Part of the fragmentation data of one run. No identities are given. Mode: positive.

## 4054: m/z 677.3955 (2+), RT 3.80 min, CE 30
strong (>30%): 155.070 177.112
medium (5-30%): 175.098 195.122 199.097 239.149 243.122 287.149 375.201 419.232

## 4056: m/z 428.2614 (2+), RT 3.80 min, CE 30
strong (>30%): 102.068 133.086
medium (5-30%): 124.081 146.094 177.112
weak (<5%): 90.063 111.073 131.070 134.089 155.099

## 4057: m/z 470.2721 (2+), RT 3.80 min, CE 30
strong (>30%): 99.044 133.086
medium (5-30%): 111.044 122.065 129.055 131.070 144.078 155.070 166.091 177.112

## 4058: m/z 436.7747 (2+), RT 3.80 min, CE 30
strong (>30%): 133.086
medium (5-30%): 102.068 124.081 131.071 146.094 155.099 177.112
weak (<5%): 134.090 175.097

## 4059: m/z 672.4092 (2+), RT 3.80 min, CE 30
strong (>30%): 155.070 177.112 195.123 239.149
medium (5-30%): 175.096 199.097 243.123 283.175 287.149 327.201

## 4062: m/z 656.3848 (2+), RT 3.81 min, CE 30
strong (>30%): 137.060 155.071 177.112
medium (5-30%): 175.096 178.116 195.122 199.096 226.935 239.149 287.150

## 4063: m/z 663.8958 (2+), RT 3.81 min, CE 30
strong (>30%): 155.070 177.112
medium (5-30%): 175.096 195.122 199.097 239.150 243.123 283.175 287.148 327.202

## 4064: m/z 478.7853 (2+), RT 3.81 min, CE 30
strong (>30%): 133.086
medium (5-30%): 111.044 113.060 122.065 129.055 131.070 144.078 155.070 166.091 177.112

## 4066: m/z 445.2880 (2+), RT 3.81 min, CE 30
strong (>30%): 133.086 177.112
medium (5-30%): 102.067 124.081 131.070 146.094 155.099
weak (<5%): 134.090 175.097 221.138

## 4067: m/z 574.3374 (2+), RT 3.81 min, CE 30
strong (>30%): 133.086
medium (5-30%): 131.071 137.060 151.097 155.070 177.112 195.123 199.097 215.139 243.122

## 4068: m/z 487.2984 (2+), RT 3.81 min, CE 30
strong (>30%): 133.086
medium (5-30%): 111.044 113.060 122.065 131.070 144.078 155.070 166.091 175.097 177.112

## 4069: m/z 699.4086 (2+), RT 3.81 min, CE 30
strong (>30%): 155.070 177.112
medium (5-30%): 175.097 195.123 199.097 239.148 243.123 287.149 331.176 375.202

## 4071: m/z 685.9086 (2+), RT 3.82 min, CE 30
strong (>30%): 155.070 177.112
medium (5-30%): 175.096 195.123 199.096 221.138 239.149 283.175 287.149 327.201

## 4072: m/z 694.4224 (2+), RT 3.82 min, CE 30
strong (>30%): 177.112 239.149
medium (5-30%): 155.070 175.096 195.122 199.097 243.122 283.176 287.149 327.202

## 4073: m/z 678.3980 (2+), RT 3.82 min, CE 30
strong (>30%): 155.071 177.112
medium (5-30%): 175.097 178.115 195.122 199.096 239.149 243.122 287.149 327.203

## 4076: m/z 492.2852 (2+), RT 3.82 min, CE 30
strong (>30%): 133.086
medium (5-30%): 111.044 113.060 122.065 129.055 131.071 144.078 155.070 166.091 177.112

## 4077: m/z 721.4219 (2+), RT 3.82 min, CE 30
strong (>30%): 155.070 177.112
medium (5-30%): 175.097 199.096 239.150 243.123 283.174 287.149 331.175 463.255

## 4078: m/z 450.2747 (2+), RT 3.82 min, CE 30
strong (>30%): 102.068 133.086
medium (5-30%): 124.081 146.093 155.099 177.112
weak (<5%): 117.091 131.070 134.090 153.599

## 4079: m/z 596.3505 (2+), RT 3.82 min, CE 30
strong (>30%): 133.086
medium (5-30%): 131.071 137.060 151.097 155.070 177.112 195.123 199.097 243.122
weak (<5%): 239.149

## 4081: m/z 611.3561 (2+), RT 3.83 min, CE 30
strong (>30%): 133.086
medium (5-30%): 131.070 137.060 155.070 175.096 177.112 226.932
weak (<5%): 134.090 195.123

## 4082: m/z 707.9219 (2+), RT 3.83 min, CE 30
strong (>30%): 155.071 177.112
medium (5-30%): 175.097 195.122 199.096 239.149 243.123 283.176 287.149 327.200

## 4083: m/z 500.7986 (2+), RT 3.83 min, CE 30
strong (>30%): 133.086
medium (5-30%): 111.044 113.060 122.065 129.054 131.070 144.078 155.070 175.097 177.112

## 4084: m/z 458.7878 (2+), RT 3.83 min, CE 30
strong (>30%): 133.086
medium (5-30%): 102.068 124.081 146.094 155.099 177.112
weak (<5%): 131.070 134.090 175.097 221.138

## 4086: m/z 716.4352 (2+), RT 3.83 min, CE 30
strong (>30%): 155.070 177.112
medium (5-30%): 175.096 195.122 199.097 239.149 243.123 283.174 327.201 331.175

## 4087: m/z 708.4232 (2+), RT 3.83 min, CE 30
strong (>30%): 177.112
medium (5-30%): 155.070 175.097 195.123 199.095 221.139 239.150 243.122 283.175 327.201

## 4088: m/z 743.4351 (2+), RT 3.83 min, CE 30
strong (>30%): 155.070 177.112
medium (5-30%): 175.097 199.096 239.149 283.175 287.148 331.174 375.202 419.230

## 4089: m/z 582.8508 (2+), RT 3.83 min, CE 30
strong (>30%): 133.086
medium (5-30%): 131.071 137.059 151.097 155.070 177.112 195.122 199.097 239.149 243.123

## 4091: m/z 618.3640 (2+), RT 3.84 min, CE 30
strong (>30%): 133.086
medium (5-30%): 131.070 137.060 155.070 177.112 195.123 199.096
weak (<5%): 151.096 175.097 243.122

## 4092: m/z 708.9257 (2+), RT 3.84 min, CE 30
strong (>30%): 177.112
medium (5-30%): 155.070 175.097 178.116 195.123 199.097 239.149 243.123 283.174 287.149

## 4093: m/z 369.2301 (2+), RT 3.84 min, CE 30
strong (>30%): 80.054 89.060 102.067 133.086
medium (5-30%): 87.044 124.081 146.094 177.112
weak (<5%): 131.070 155.099

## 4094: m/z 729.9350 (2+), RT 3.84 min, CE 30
strong (>30%): 155.070 177.112
medium (5-30%): 175.097 195.123 199.097 239.149 243.124 283.175 327.202 331.175

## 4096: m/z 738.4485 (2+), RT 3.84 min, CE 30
strong (>30%): 177.112
medium (5-30%): 155.070 175.097 195.122 199.097 221.138 239.149 283.175 287.150 327.202

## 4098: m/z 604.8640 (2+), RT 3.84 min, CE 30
strong (>30%): 133.086
medium (5-30%): 131.070 137.060 151.096 155.070 175.097 177.112 195.122 239.149
weak (<5%): 283.175

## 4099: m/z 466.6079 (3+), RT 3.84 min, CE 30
strong (>30%): 177.112
medium (5-30%): 146.094 151.097 155.070 155.099 175.096 195.122 221.138 239.149 283.175

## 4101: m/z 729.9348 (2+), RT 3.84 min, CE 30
strong (>30%): 177.112
medium (5-30%): 155.071 175.096 195.123 199.097 221.138 239.149 243.123 283.176 327.201

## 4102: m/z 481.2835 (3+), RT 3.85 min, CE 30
strong (>30%): 177.112
medium (5-30%): 155.070 155.099 175.097 178.116 195.123 221.138 226.937 239.148 283.175

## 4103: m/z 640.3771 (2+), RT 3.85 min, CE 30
strong (>30%): 133.086
medium (5-30%): 137.059 155.071 177.112 195.122 199.096 239.148
weak (<5%): 151.096 175.096 243.122

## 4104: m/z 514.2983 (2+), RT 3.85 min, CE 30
strong (>30%): 133.086
medium (5-30%): 111.044 113.060 122.065 129.055 131.070 144.077 155.070 166.091 177.112

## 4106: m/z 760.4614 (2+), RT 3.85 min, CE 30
strong (>30%): 177.112
medium (5-30%): 155.070 175.097 195.123 199.097 221.139 239.149 283.175 287.148 327.200

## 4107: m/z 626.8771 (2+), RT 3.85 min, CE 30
strong (>30%): 133.086
medium (5-30%): 131.070 137.060 155.070 175.096 177.112 195.123 283.176
weak (<5%): 134.089 239.149

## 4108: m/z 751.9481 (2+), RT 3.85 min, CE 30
strong (>30%): 155.070 177.112
medium (5-30%): 175.097 195.123 199.096 221.138 239.149 243.123 283.175 327.201

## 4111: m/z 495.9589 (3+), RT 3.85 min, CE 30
strong (>30%): 177.112
medium (5-30%): 151.097 155.070 157.087 175.096 195.123 221.137 239.148 283.175 327.202

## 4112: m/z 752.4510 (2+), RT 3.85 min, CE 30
strong (>30%): 177.112
medium (5-30%): 155.070 175.097 178.116 195.122 199.097 221.138 239.148 283.174 327.201

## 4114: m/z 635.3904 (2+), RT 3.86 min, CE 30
strong (>30%): 133.086
medium (5-30%): 155.070 175.097 177.112 195.122 239.148 283.176
weak (<5%): 137.060 151.097 199.096

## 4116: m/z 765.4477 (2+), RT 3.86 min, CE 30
strong (>30%): 155.070 177.112
medium (5-30%): 157.086 175.097 195.123 199.097 239.150 243.123 283.175 331.175

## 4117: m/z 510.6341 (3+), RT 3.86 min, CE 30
strong (>30%): 177.112
medium (5-30%): 155.070 155.100 175.096 195.123 199.096 221.138 239.149 243.122 287.148

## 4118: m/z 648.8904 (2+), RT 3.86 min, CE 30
strong (>30%): 155.070 177.112 195.123
medium (5-30%): 137.060 151.096 175.097 199.096 239.149 243.123 283.175

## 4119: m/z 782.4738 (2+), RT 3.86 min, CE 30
strong (>30%): 177.112
medium (5-30%): 155.071 175.096 195.123 221.138 239.150 283.175 287.149 327.200 371.228

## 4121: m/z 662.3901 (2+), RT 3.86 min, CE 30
strong (>30%): 155.070 177.112
medium (5-30%): 151.097 157.086 175.097 195.123 199.096 239.148 243.123 331.176

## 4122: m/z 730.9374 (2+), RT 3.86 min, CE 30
strong (>30%): 177.112
medium (5-30%): 155.071 175.097 195.123 199.097 221.138 226.933 239.148 283.175 327.202

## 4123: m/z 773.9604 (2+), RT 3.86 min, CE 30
strong (>30%): 177.112
medium (5-30%): 155.071 175.096 195.123 199.096 221.139 239.149 283.176 327.201 331.174

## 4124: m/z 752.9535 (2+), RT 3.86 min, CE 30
strong (>30%): 177.112
medium (5-30%): 155.070 175.097 178.115 195.123 221.138 239.149 243.122 283.175 327.200

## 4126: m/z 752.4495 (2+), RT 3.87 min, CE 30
strong (>30%): 177.112
medium (5-30%): 155.070 175.097 195.123 199.097 221.138 226.934 239.148 283.175 327.200

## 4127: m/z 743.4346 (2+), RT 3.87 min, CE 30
strong (>30%): 155.071 177.112
medium (5-30%): 175.097 178.116 195.122 201.110 221.139 226.927 239.150 375.200

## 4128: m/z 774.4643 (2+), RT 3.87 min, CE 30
strong (>30%): 177.112
medium (5-30%): 155.070 175.096 195.123 199.096 221.139 239.148 243.122 283.173 327.202

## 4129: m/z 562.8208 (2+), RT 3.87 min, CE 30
strong (>30%): 171.149 199.108 227.102 344.182 455.266 583.324
medium (5-30%): 118.086 342.181 472.293 584.327

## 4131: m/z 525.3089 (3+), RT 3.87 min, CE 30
strong (>30%): 177.112
medium (5-30%): 155.070 155.099 175.097 178.116 195.123 199.097 221.138 226.937 239.150

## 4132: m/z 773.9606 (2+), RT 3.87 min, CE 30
strong (>30%): 177.112
medium (5-30%): 155.070 175.096 195.123 199.096 221.138 239.149 283.175 327.201 371.228

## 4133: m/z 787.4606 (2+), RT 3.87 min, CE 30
strong (>30%): 177.112
medium (5-30%): 155.070 157.086 175.097 199.096 221.139 226.935 239.149 283.176 419.224

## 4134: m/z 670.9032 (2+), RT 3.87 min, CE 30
strong (>30%): 155.070 177.112
medium (5-30%): 175.096 195.123 199.096 221.138 239.149 243.124 283.175 327.200

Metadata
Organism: Lacticaseibacillus casei
Instrument: Thermo Orbitrap Exploris 120
Sample: material: bacterial cells; medium: MRS; time: 2 hours; genotype: wild type; dose: 1.5 mM; treatment: hydrogen peroxide oxidative stress; method: positive ion mode, reversed phase
Data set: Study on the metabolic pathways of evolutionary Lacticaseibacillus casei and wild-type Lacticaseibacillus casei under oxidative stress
